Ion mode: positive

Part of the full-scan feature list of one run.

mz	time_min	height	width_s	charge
512.790	0.77	9.0e1	3	-
526.764	0.78	4.7e2	3	-
274.879	0.78	4.6e2	4	-
442.804	0.78	3.7e2	3	-
528.765	0.78	2.4e2	3	-
778.651	0.78	1.3e2	3	-
276.878	0.78	1.3e2	3	-
696.691	0.78	9.6e1	3	-
594.759	0.78	8.8e1	3	-
848.632	0.78	6.8e1	3	-
764.690	0.78	6.4e1	3	-
360.837	0.78	4.9e1	2	-
1015.565	0.78	4.1e1	3	-
290.851	0.79	2.9e3	3	-
122.925	0.79	9.7e2	4	-
458.776	0.79	6.9e2	2	-
190.917	0.79	1.8e2	4	-
694.692	0.79	1.7e2	4	-
710.666	0.79	1.1e2	2	-
948.574	0.79	1.1e2	3	-
294.855	0.79	9.9e1	4	-
796.619	0.79	7.2e1	3	-
364.802	0.79	7.2e1	2	-
1039.540	0.79	5.9e1	3	-
1031.535	0.79	5.7e1	2	-
530.768	0.79	5.5e1	3	-
1022.526	0.79	4.3e1	2	-
206.885	0.79	1.6e3	3	-
292.852	0.79	9.4e2	3	-
542.739	0.79	8.9e2	3	1
208.889	0.79	5.2e2	3	-
460.777	0.79	3.5e2	2	-
124.927	0.79	1.9e2	4	-
610.730	0.79	1.5e2	3	-
296.816	0.79	8.4e1	2	-
1046.509	0.79	7.0e1	2	-
1454.369	0.79	4.1e1	3	-
212.852	0.81	2.2e2	3	-
214.850	0.81	6.0e1	3	-
185.037	0.82	4.8e2	2	-
222.034	0.82	1.8e2	2	-
105.115	0.83	8.2e1	2	-
104.106	0.84	4.3e2	4	-
258.115	0.85	6.6e1	4	-
148.061	0.85	4.9e2	3	-
130.051	0.85	3.9e2	4	-
104.073	0.85	1.1e2	2	-
102.056	0.85	1.1e2	3	-
149.067	0.85	4.4e1	3	-
147.079	0.86	2.4e2	4	-
215.023	0.86	1.1e2	4	-
197.013	0.89	5.9e1	3	-
138.057	0.90	1.4e2	3	-
293.068	0.91	4.2e2	3	-
263.021	0.92	4.0e2	8	1
427.099	0.92	6.0e1	4	-
116.072	0.93	2.9e2	3	-
148.064	0.93	1.8e2	6	-
489.199	0.93	1.2e2	3	-
382.088	0.94	6.4e2	5	-
365.111	0.94	5.0e2	4	-
383.088	0.94	4.6e2	5	-
325.118	0.94	4.3e2	2	-
335.071	0.94	3.3e2	2	-
127.041	0.94	2.2e2	3	-
544.143	0.94	1.3e2	4	-
1065.332	0.94	1.3e2	4	-
147.077	0.94	9.5e1	4	-
685.250	0.94	8.1e1	2	-
712.206	0.94	7.8e1	3	-
1407.460	0.94	7.7e1	3	-
163.064	0.94	7.1e1	3	-
476.167	0.94	5.9e1	4	-
558.095	0.94	5.2e1	4	-
503.216	0.94	4.7e1	4	-
348.076	0.95	6.3e2	3	-
484.127	0.95	1.5e2	2	-
145.052	0.95	1.5e2	3	-
738.165	0.95	1.4e2	3	-
576.110	0.95	8.9e1	3	-
783.224	0.95	6.3e1	3	-
279.054	0.95	5.2e1	4	-
276.126	0.96	3.1e2	5	-
725.210	0.96	5.0e1	3	-
396.049	0.96	8.2e1	4	1
366.113	0.96	5.8e1	5	-
859.125	0.98	4.3e1	3	-
517.012	0.99	6.1e1	5	-
277.976	0.99	5.5e1	4	-
118.088	1.00	9.3e1	6	-
460.214	1.00	5.6e1	4	-
277.041	1.08	4.8e1	4	-
277.973	1.11	6.9e1	5	-
276.126	1.15	5.4e1	6	-
276.123	1.16	6.2e1	4	-
141.962	1.26	4.3e1	9	-
118.089	1.29	1.3e2	3	-
146.094	1.30	5.6e1	4	-
308.103	1.30	4.9e1	5	-
348.077	1.31	4.7e2	3	-
161.097	1.31	6.0e1	3	-
124.042	1.33	6.2e1	3	-
242.997	1.34	5.0e1	4	-
185.011	1.34	6.7e1	4	-
150.061	1.42	9.8e1	6	-
133.035	1.43	6.2e1	4	-
141.962	1.45	4.6e1	10	-
113.024	1.47	4.8e1	3	-
169.015	1.48	1.7e2	4	-
242.997	1.48	1.4e2	4	1
449.983	1.48	7.2e1	3	-
227.022	1.48	6.1e1	3	-
125.023	1.48	5.3e1	4	-
143.035	1.48	5.3e1	3	-
405.990	1.48	4.3e1	3	-
337.096	1.49	2.2e2	3	-
222.065	1.49	4.5e1	4	-
393.990	1.50	2.7e2	3	-
437.980	1.50	2.3e2	4	-
129.020	1.50	2.2e2	3	1
438.989	1.50	2.2e2	3	-
139.004	1.50	2.0e2	4	1
157.017	1.50	7.2e1	3	-
111.011	1.50	6.7e1	3	-
440.992	1.50	6.6e1	3	-
230.992	1.50	4.7e1	3	-
215.023	1.50	4.6e1	4	-
175.028	1.50	4.5e1	4	-
130.051	1.58	4.4e1	5	-
228.972	1.62	3.9e1	4	-
141.964	1.64	4.9e1	3	-
123.046	1.67	1.9e2	9	1
165.056	1.69	1.8e2	5	-
165.058	1.70	1.8e2	9	1
322.093	1.74	5.3e1	8	-
141.961	1.78	5.3e1	13	-
322.090	1.82	1.1e2	6	-
330.065	1.82	5.5e1	3	-
141.964	1.82	5.2e1	10	-
332.141	1.84	1.3e2	4	-
113.036	1.84	8.0e1	3	-
182.082	1.88	5.2e2	3	-
165.056	1.88	3.7e2	4	-
136.078	1.88	2.0e2	4	-
183.089	1.88	7.6e1	3	-
166.063	1.88	5.6e1	3	-
308.089	1.88	4.7e1	5	-
307.086	1.89	2.2e2	3	2
346.062	1.89	9.6e1	3	-
123.047	1.89	8.0e1	4	-
101.025	1.89	1.4e2	3	1
132.102	1.96	3.5e2	2	-
348.077	1.96	1.5e2	3	-
269.114	1.98	2.1e2	3	-
136.065	1.99	1.9e2	2	1
132.101	2.05	4.6e2	3	-
152.060	2.05	9.8e1	3	-
158.964	2.10	6.4e1	13	-
141.964	2.14	5.2e1	15	1
130.971	2.14	4.3e1	25	-
229.160	2.16	5.4e1	3	-
261.151	2.19	4.5e1	3	-
113.968	2.22	4.2e1	12	-
374.115	2.37	2.0e2	2	-
113.967	2.38	4.1e1	16	-
141.962	2.42	4.2e1	19	-
130.971	2.44	4.3e1	22	-
158.966	2.51	7.2e1	24	-
120.080	2.55	4.8e2	5	-
167.093	2.55	1.1e2	3	1
121.087	2.55	9.6e1	3	-
368.105	2.62	4.7e1	3	-
384.121	2.65	7.3e1	3	-
220.122	2.71	2.0e2	3	-
113.968	2.71	4.8e1	3	-
219.139	2.73	9.8e1	2	-
158.965	2.83	7.8e1	24	-
141.961	2.88	4.3e1	15	-
474.182	2.93	2.0e2	3	1
113.967	2.99	4.5e1	44	-
130.970	3.04	4.2e1	26	-
501.134	3.05	8.6e1	4	-
229.159	3.10	3.9e1	7	-
448.202	3.14	2.4e2	3	1
158.964	3.14	7.7e1	14	-
188.071	3.20	5.1e2	3	-
205.101	3.20	2.2e2	3	-
561.256	3.26	7.3e1	2	-
128.956	3.35	4.2e1	22	-
130.968	3.46	4.4e1	15	-
113.967	3.50	4.9e1	34	-
580.150	3.59	6.9e1	4	-
581.154	3.60	3.4e3	3	1
1161.315	3.60	8.1e1	2	-
613.144	3.60	6.1e1	3	-
563.151	3.60	5.8e1	2	-
141.962	3.64	4.1e1	8	-
467.127	3.66	3.9e1	3	-
595.171	3.79	1.0e2	4	1
583.163	3.81	2.9e2	6	-
581.154	3.86	3.3e3	6	1
1161.316	3.86	6.8e1	4	-
634.075	3.86	5.6e1	2	-
635.077	3.86	4.8e1	4	-
245.193	3.86	7.9e1	3	-
580.150	3.87	7.0e1	7	-
613.156	3.87	5.8e1	7	-
565.158	3.88	3.4e3	3	1
568.175	3.89	5.5e1	3	-
665.092	3.92	1.0e2	4	-
612.174	3.92	1.8e3	3	1
664.079	3.92	1.4e2	4	-
610.162	3.92	1.0e2	4	-
1221.328	3.92	7.4e1	2	-
609.160	3.92	6.3e1	4	-
1222.351	3.92	5.2e1	2	-
633.153	3.92	5.1e1	3	-
449.119	3.93	1.6e2	4	-
515.150	3.94	4.9e1	2	-
130.971	3.97	4.6e1	38	-
595.178	4.00	1.7e2	3	-
581.162	4.00	6.5e1	4	-
337.065	4.01	7.7e1	3	-
245.190	4.05	9.1e1	3	-
565.159	4.06	2.6e3	3	1
434.018	4.08	6.3e1	5	-
340.081	4.08	5.2e2	3	1
730.058	4.08	1.4e2	3	1
437.998	4.08	9.6e1	4	-
449.112	4.12	1.3e3	3	1
547.154	4.15	1.4e2	3	-
618.079	4.15	6.4e1	4	-
565.157	4.16	4.2e3	4	1
1182.232	4.17	4.1e1	4	-
111.022	4.24	4.5e1	12	-
236.188	4.25	2.8e2	3	-
433.119	4.28	2.0e2	3	1
649.094	4.28	1.4e2	3	-
1242.249	4.28	9.0e1	3	1
650.083	4.28	4.2e1	4	-
433.123	4.29	2.2e2	4	1
648.086	4.29	1.6e2	3	-
595.166	4.30	5.0e3	5	1
481.243	4.34	8.2e1	4	-
480.229	4.35	2.2e2	3	-
757.206	4.39	2.5e3	3	1
565.163	4.39	1.0e2	4	-
810.144	4.39	4.4e1	4	-
179.075	4.39	4.1e1	4	-
625.174	4.41	5.9e3	3	-
787.217	4.41	2.1e3	3	1
626.188	4.41	2.0e3	4	1
678.096	4.41	1.1e2	3	-
679.103	4.41	1.0e2	3	-
482.246	4.42	1.8e2	2	-
463.132	4.42	1.0e2	2	-
480.229	4.46	2.1e2	4	1
482.248	4.50	1.2e2	4	1
653.147	4.52	6.3e1	4	1
683.154	4.52	5.2e2	3	1
595.177	4.53	1.2e2	6	1
279.181	4.55	4.9e1	3	-
433.118	4.56	2.0e2	3	-
113.967	4.58	4.3e1	37	-
128.955	4.59	4.3e1	59	-
787.223	4.59	4.2e1	3	-
311.135	4.65	9.0e1	2	-
520.197	4.65	7.6e1	4	-
593.156	4.65	7.3e1	4	-
341.143	4.65	6.6e1	4	-
538.233	4.65	5.6e1	4	-
669.183	4.65	4.4e1	5	-
503.198	4.66	2.2e2	4	1
757.213	4.66	1.3e2	3	1
147.048	4.68	1.0e2	3	1
595.182	4.69	4.7e1	3	-
449.116	4.73	1.8e2	3	-
463.134	4.73	1.7e2	4	1
339.077	4.74	8.2e1	3	-
479.135	4.75	4.1e1	5	-
321.063	4.77	8.5e1	3	-
130.970	4.79	4.9e1	27	-
801.235	4.85	3.4e3	3	1
147.046	4.85	4.2e1	5	-
741.211	4.85	1.7e3	4	1
177.060	4.85	5.2e1	5	-
331.087	4.86	3.3e2	3	-
493.141	4.86	3.1e2	4	1
771.223	4.87	5.3e3	4	1
825.146	4.88	6.6e1	4	-
656.204	4.90	6.1e1	3	-
347.084	4.90	4.6e1	4	-
347.079	4.91	4.1e1	5	-
515.163	4.96	1.9e2	4	-
130.969	4.96	5.1e1	6	-
182.194	4.98	7.0e1	4	-
639.200	5.03	7.6e2	3	1
130.971	5.05	4.9e1	17	-
609.192	5.06	6.7e1	3	-
577.164	5.09	2.8e2	4	-
186.962	5.09	4.1e1	16	-
625.179	5.12	1.5e2	5	1
317.036	5.12	4.7e1	4	-
741.219	5.12	1.6e2	4	1
128.955	5.14	4.6e1	5	-
771.224	5.16	1.7e2	5	1
353.092	5.23	1.7e2	6	-
859.205	5.25	2.3e2	4	1
128.955	5.25	4.6e1	5	-
495.151	5.29	2.4e2	4	-
494.141	5.29	9.2e2	4	-
985.273	5.29	4.1e2	3	1
1038.194	5.29	5.9e1	4	1
588.082	5.29	5.4e1	4	1
592.062	5.29	5.2e1	3	-
829.196	5.30	5.0e1	5	-
463.131	5.32	1.6e2	4	1
214.184	5.33	6.5e1	3	-
113.967	5.33	5.5e1	45	-
128.954	5.39	4.7e1	9	-
130.972	5.41	4.5e1	4	-
493.140	5.51	2.2e2	5	1
831.237	5.51	1.6e2	4	-
745.222	5.51	4.9e1	3	-
515.161	5.52	2.0e2	3	1
719.227	5.53	5.5e2	4	-
689.216	5.53	2.5e2	4	1
754.266	5.53	8.7e1	3	1
721.239	5.54	6.9e1	4	-
113.967	5.56	6.2e1	75	-
659.204	5.62	4.4e1	4	-
801.233	5.67	1.0e2	4	-
802.252	5.67	5.9e1	4	-
689.218	5.71	2.7e2	4	1
128.956	5.75	5.4e1	21	-
411.044	5.77	2.0e2	4	1
579.140	5.79	4.9e1	4	-
186.962	5.82	3.9e1	6	-
557.174	5.83	1.9e2	4	-
128.956	5.94	4.6e1	4	-
111.021	5.97	5.4e1	51	-
141.963	5.97	4.1e1	7	-
186.963	6.03	4.9e1	11	-
130.970	6.09	6.6e1	75	-
186.960	6.16	4.5e1	13	-
141.962	6.28	4.1e1	10	-
186.964	6.33	5.4e1	6	-
113.965	6.33	4.7e1	4	-
761.237	6.38	8.7e2	5	1
557.171	6.38	4.0e2	5	-
801.222	6.38	9.0e1	5	1
797.275	6.38	5.6e1	4	1
141.962	6.38	4.3e1	3	-
801.238	6.39	8.5e1	5	1
873.193	6.39	7.9e1	5	1
797.287	6.39	7.2e1	6	-
778.234	6.39	4.2e1	6	1
130.970	6.40	5.3e1	9	-
141.961	6.55	4.1e1	5	-
128.955	6.57	5.9e1	37	-
158.965	6.60	1.3e2	128	-
186.963	6.60	4.5e1	4	-
128.953	6.60	4.3e1	12	-
141.964	6.71	5.1e1	18	-
130.969	6.72	6.4e1	43	-
186.962	6.83	5.1e1	14	-
128.955	6.87	5.6e1	59	-
113.967	6.92	5.8e1	45	-
141.962	6.99	4.9e1	9	-
130.972	7.00	5.6e1	8	-
331.087	7.06	2.1e2	7	-
527.162	7.09	8.5e1	7	-
195.141	7.13	9.6e1	5	-
275.205	7.14	3.3e2	7	-
293.215	7.14	2.1e2	7	1
351.219	7.14	1.3e2	4	-
293.219	7.15	2.0e2	7	1
710.382	7.15	1.2e2	6	1
276.213	7.15	6.1e1	6	-
186.959	7.26	4.5e1	8	-
130.971	7.26	5.7e1	9	-
527.163	7.28	5.1e1	6	-
141.962	7.29	4.9e1	10	-
186.965	7.29	4.9e1	10	-
186.962	7.37	4.3e1	7	-
111.021	7.38	7.5e1	78	-
130.969	7.42	6.4e1	28	-
113.966	7.42	5.7e1	14	-
141.962	7.42	4.2e1	13	-
295.233	7.55	2.1e2	7	-
714.409	7.55	1.4e2	5	-
307.093	7.55	7.7e1	7	-
353.238	7.56	1.2e2	6	-
266.065	7.56	8.4e1	7	-
385.176	7.56	6.8e1	4	-
717.421	7.56	4.9e1	3	-
353.234	7.57	1.5e2	5	-
195.142	7.57	1.5e2	6	1
277.220	7.57	1.3e2	5	1
149.137	7.57	5.2e1	5	-
